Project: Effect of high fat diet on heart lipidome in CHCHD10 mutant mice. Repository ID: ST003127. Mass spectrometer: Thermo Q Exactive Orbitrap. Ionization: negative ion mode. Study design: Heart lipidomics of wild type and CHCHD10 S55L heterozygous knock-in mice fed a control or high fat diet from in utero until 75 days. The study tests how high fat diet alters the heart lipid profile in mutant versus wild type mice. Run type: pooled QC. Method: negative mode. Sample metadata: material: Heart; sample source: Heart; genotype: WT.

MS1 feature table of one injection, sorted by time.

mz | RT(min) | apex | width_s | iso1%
695.5960 | 21.15 | 8.1e4 | 9 | -
909.5219 | 21.15 | 8.1e4 | 9 | -
944.6675 | 21.15 | 8.0e4 | 9 | -
1180.7937 | 21.16 | 2.4e5 | 9 | 74
709.5510 | 21.16 | 1.5e5 | 11 | 73
877.6861 | 21.16 | 1.3e5 | 5 | -
744.6107 | 21.16 | 1.2e5 | 8 | -
872.6628 | 21.16 | 9.9e4 | 5 | -
1462.9472 | 21.16 | 9.2e4 | 6 | -
741.5572 | 21.16 | 8.8e4 | 11 | -
1489.9740 | 21.16 | 8.1e4 | 20 | -
563.5512 | 21.17 | 4.5e5 | 10 | -
721.5415 | 21.17 | 1.6e5 | 10 | -
920.6758 | 21.17 | 1.3e5 | 9 | -
727.5432 | 21.17 | 1.3e5 | 8 | -
891.5873 | 21.17 | 9.5e4 | 6 | -
653.5837 | 21.18 | 4.1e5 | 11 | 42
1164.0872 | 21.18 | 1.9e5 | 6 | 57
626.5044 | 21.18 | 1.7e5 | 9 | -
609.4767 | 21.18 | 1.3e5 | 4 | -
903.7600 | 21.18 | 1.1e5 | 10 | -
658.5895 | 21.18 | 9.1e4 | 11 | -
1465.9689 | 21.19 | 6.7e5 | 272 | -
824.6142 | 21.19 | 2.5e5 | 11 | 55
871.6621 | 21.19 | 1.9e5 | 10 | -
718.5616 | 21.19 | 1.7e5 | 9 | -
792.5915 | 21.19 | 1.6e5 | 4 | 38
789.6256 | 21.19 | 1.2e5 | 14 | -
1461.9434 | 21.19 | 1.1e5 | 9 | -
1241.7941 | 21.19 | 9.4e4 | 9 | -
838.5534 | 21.19 | 8.8e4 | 8 | -
716.5600 | 21.19 | 8.3e4 | 5 | -
640.5443 | 21.21 | 7.0e5 | 11 | -
922.6606 | 21.21 | 1.9e5 | 6 | 58
742.5760 | 21.21 | 1.8e5 | 9 | 51
939.6805 | 21.21 | 1.5e5 | 9 | -
865.5701 | 21.21 | 1.4e5 | 6 | -
764.5521 | 21.21 | 1.2e5 | 4 | -
691.4638 | 21.21 | 1.0e5 | 10 | -
1081.7488 | 21.21 | 9.7e4 | 7 | -
917.6430 | 21.21 | 8.5e4 | 3 | -
850.6636 | 21.21 | 2.4e5 | 9 | -
901.6621 | 21.21 | 2.0e5 | 9 | 68
604.5650 | 21.21 | 1.1e5 | 4 | -
764.6127 | 21.21 | 1.0e5 | 10 | -
823.6444 | 21.23 | 8.9e4 | 7 | -
774.5444 | 21.24 | 9.1e5 | 4 | 51
878.5932 | 21.24 | 6.6e5 | 4 | 47
746.5146 | 21.24 | 6.0e5 | 4 | 67
885.5504 | 21.24 | 5.7e5 | 5 | 51
854.5917 | 21.24 | 5.7e5 | 4 | 58
830.5939 | 21.24 | 5.0e5 | 3 | -
762.5087 | 21.24 | 4.9e5 | 4 | -
877.7035 | 21.24 | 4.5e5 | 10 | 45
880.6051 | 21.24 | 3.7e5 | 5 | 50
850.5601 | 21.24 | 3.6e5 | 5 | -
826.5611 | 21.24 | 3.2e5 | 4 | -
742.5403 | 21.24 | 2.5e5 | 5 | 49
858.5276 | 21.24 | 1.1e5 | 5 | -
836.5419 | 21.24 | 9.1e4 | 7 | -
851.6673 | 21.26 | 1.2e5 | 10 | -
693.5787 | 21.26 | 1.2e5 | 12 | -
719.5639 | 21.26 | 1.1e5 | 12 | -
856.6235 | 21.28 | 6.4e5 | 10 | 53
896.6415 | 21.28 | 3.6e5 | 10 | 75
819.6323 | 21.28 | 2.7e5 | 13 | -
903.6345 | 21.31 | 3.0e5 | 11 | 57
998.6410 | 21.31 | 1.7e5 | 11 | 51
1049.6383 | 21.31 | 1.5e5 | 10 | 52
947.6455 | 21.31 | 1.5e5 | 8 | 56
1054.7434 | 21.31 | 1.4e5 | 10 | -
920.6271 | 21.31 | 1.3e5 | 9 | 47
969.7371 | 21.31 | 9.5e4 | 10 | 54
986.7552 | 21.32 | 3.9e5 | 9 | 61
786.6529 | 21.32 | 3.0e5 | 10 | 29
929.6367 | 21.32 | 2.2e5 | 9 | -
975.6334 | 21.32 | 1.7e5 | 10 | 64
959.6558 | 21.32 | 1.4e5 | 9 | 86
922.6947 | 21.32 | 1.3e5 | 9 | -
971.6207 | 21.32 | 1.0e5 | 12 | 69
211.4217 | 21.32 | 8.4e4 | 9 | -
930.6534 | 21.33 | 5.5e5 | 9 | 54
1055.7345 | 21.33 | 2.6e5 | 9 | -
1165.7670 | 21.33 | 2.6e5 | 20 | -
782.6513 | 21.33 | 9.6e4 | 9 | -
981.6511 | 21.34 | 5.8e5 | 10 | 49
898.6487 | 21.34 | 1.5e5 | 10 | -
686.5763 | 21.34 | 1.3e5 | 8 | -
785.6492 | 21.35 | 5.9e5 | 10 | -
818.6287 | 21.35 | 5.8e5 | 10 | -
703.5675 | 21.35 | 1.7e5 | 19 | 46
997.6273 | 21.35 | 9.4e4 | 12 | -
601.8962 | 21.35 | 9.2e4 | 12 | -
988.7602 | 21.35 | 8.0e4 | 8 | -
830.6084 | 21.36 | 9.1e5 | 7 | 48
836.6516 | 21.36 | 7.6e5 | 11 | 79
634.8819 | 21.36 | 3.9e5 | 20 | 48
859.6291 | 21.36 | 2.0e5 | 14 | -
1166.7707 | 21.36 | 2.0e5 | 19 | 36
602.8920 | 21.36 | 1.8e5 | 21 | -
1056.7376 | 21.36 | 1.7e5 | 10 | -
771.3969 | 21.36 | 1.6e5 | 7 | 34
598.5174 | 21.36 | 1.5e5 | 18 | -
783.6108 | 21.36 | 1.5e5 | 9 | 31
768.3980 | 21.36 | 1.3e5 | 7 | -
610.5417 | 21.36 | 1.2e5 | 9 | -
717.6003 | 21.36 | 1.2e5 | 9 | 59
769.3946 | 21.36 | 1.0e5 | 8 | -
650.9506 | 21.36 | 9.1e4 | 16 | -
571.4978 | 21.36 | 8.9e4 | 8 | -
765.3964 | 21.36 | 8.8e4 | 5 | -
770.3983 | 21.36 | 8.2e4 | 8 | -
874.5958 | 21.38 | 2.3e5 | 8 | 48
893.6671 | 21.38 | 1.9e5 | 7 | 75
769.3534 | 21.38 | 1.7e5 | 6 | 43
633.8859 | 21.38 | 1.6e5 | 19 | -
679.5082 | 21.38 | 1.2e5 | 6 | 50
473.2828 | 21.38 | 1.0e5 | 12 | 36
706.5278 | 21.38 | 1.0e5 | 6 | 57
600.8965 | 21.38 | 9.1e4 | 17 | -
855.5951 | 21.39 | 1.1e5 | 17 | -
682.5296 | 21.39 | 8.1e4 | 6 | -
254.0647 | 21.41 | 2.2e5 | 24 | -
962.6877 | 21.41 | 1.6e5 | 9 | 76
1486.3562 | 21.41 | 1.0e5 | 7 | 143
1490.3551 | 21.41 | 1.0e5 | 6 | -
888.6323 | 21.42 | 9.0e4 | 9 | 51
896.6796 | 21.42 | 8.5e4 | 10 | -
820.6458 | 21.43 | 9.2e5 | 9 | 47
265.1481 | 21.43 | 1.5e5 | 13 | -
795.4129 | 21.43 | 1.3e5 | 9 | 68
900.6671 | 21.43 | 1.0e5 | 9 | -
1057.7466 | 21.43 | 8.1e4 | 16 | -
271.0548 | 21.43 | 2.0e5 | 17 | -
797.4130 | 21.43 | 1.6e5 | 9 | -
632.8866 | 21.43 | 1.6e5 | 18 | -
794.4135 | 21.43 | 1.1e5 | 8 | -
636.8795 | 21.43 | 1.1e5 | 21 | -
1469.3673 | 21.43 | 1.0e5 | 8 | 135
1140.7560 | 21.44 | 1.3e5 | 13 | -
875.6596 | 21.45 | 9.8e4 | 10 | -
1139.7527 | 21.48 | 2.0e5 | 9 | -
1217.7974 | 21.49 | 1.6e5 | 21 | -
1213.7645 | 21.49 | 1.0e5 | 20 | -
812.6186 | 21.49 | 8.4e4 | 9 | 42
898.6904 | 21.51 | 8.8e4 | 12 | 65
808.6228 | 21.52 | 7.7e5 | 9 | 51
786.6027 | 21.52 | 1.9e5 | 11 | 70
790.6333 | 21.52 | 1.0e5 | 9 | -
856.6876 | 21.52 | 8.4e4 | 5 | -
1191.7822 | 21.54 | 4.2e5 | 21 | 73
1019.7453 | 21.54 | 3.6e5 | 8 | 40
658.5721 | 21.54 | 3.6e5 | 10 | 12
833.6240 | 21.54 | 3.3e5 | 10 | -
890.6761 | 21.54 | 1.6e5 | 13 | -
768.4488 | 21.54 | 1.4e5 | 7 | 57
739.5724 | 21.54 | 9.3e4 | 11 | -
825.6205 | 21.54 | 8.5e4 | 7 | -
876.6126 | 21.54 | 8.1e4 | 8 | 46
779.6520 | 21.55 | 7.7e5 | 8 | 44
1466.9736 | 21.55 | 3.3e5 | 56 | 36
717.4322 | 21.55 | 2.1e5 | 7 | 39
737.4900 | 21.55 | 1.8e5 | 7 | 46
770.4475 | 21.55 | 1.8e5 | 5 | 33
918.7604 | 21.55 | 1.6e5 | 8 | 59
904.7442 | 21.55 | 1.4e5 | 9 | 55
755.4063 | 21.55 | 1.4e5 | 6 | -
690.5426 | 21.55 | 1.2e5 | 8 | -
757.6237 | 21.55 | 1.2e5 | 8 | 38
1035.7335 | 21.55 | 9.1e4 | 4 | 71
972.7367 | 21.55 | 8.2e4 | 7 | -
1086.7282 | 21.55 | 8.2e4 | 6 | 72
782.6072 | 21.56 | 4.0e5 | 21 | -
596.5626 | 21.56 | 1.1e5 | 8 | -
767.4483 | 21.56 | 1.0e5 | 7 | -
753.4094 | 21.56 | 1.0e5 | 7 | -
1018.7418 | 21.57 | 6.1e5 | 8 | -
836.6167 | 21.57 | 2.7e5 | 8 | 42
805.5854 | 21.57 | 2.2e5 | 10 | -
1000.7331 | 21.57 | 1.7e5 | 6 | 67
1222.1189 | 21.57 | 1.0e5 | 7 | 96
886.7513 | 21.57 | 1.0e5 | 8 | -
888.6703 | 21.58 | 8.6e5 | 14 | 59
1026.7525 | 21.58 | 2.2e5 | 9 | 60
670.5992 | 21.58 | 1.9e5 | 10 | 48
642.5847 | 21.58 | 1.5e5 | 7 | -
841.5702 | 21.58 | 1.4e5 | 8 | -
1218.8012 | 21.58 | 1.2e5 | 21 | -
710.6035 | 21.58 | 1.2e5 | 9 | -
1031.7320 | 21.58 | 1.1e5 | 8 | -
892.5657 | 21.58 | 1.0e5 | 5 | -
764.4496 | 21.58 | 9.9e4 | 7 | -
733.4954 | 21.58 | 8.1e4 | 9 | -
932.7748 | 21.58 | 8.0e4 | 8 | -
622.5781 | 21.59 | 3.0e5 | 9 | -
644.5950 | 21.59 | 2.8e5 | 7 | 34
824.5798 | 21.59 | 2.6e5 | 8 | 41
905.6607 | 21.59 | 1.4e5 | 8 | 43
956.6569 | 21.59 | 1.0e5 | 12 | 72
916.6912 | 21.59 | 9.9e4 | 7 | -
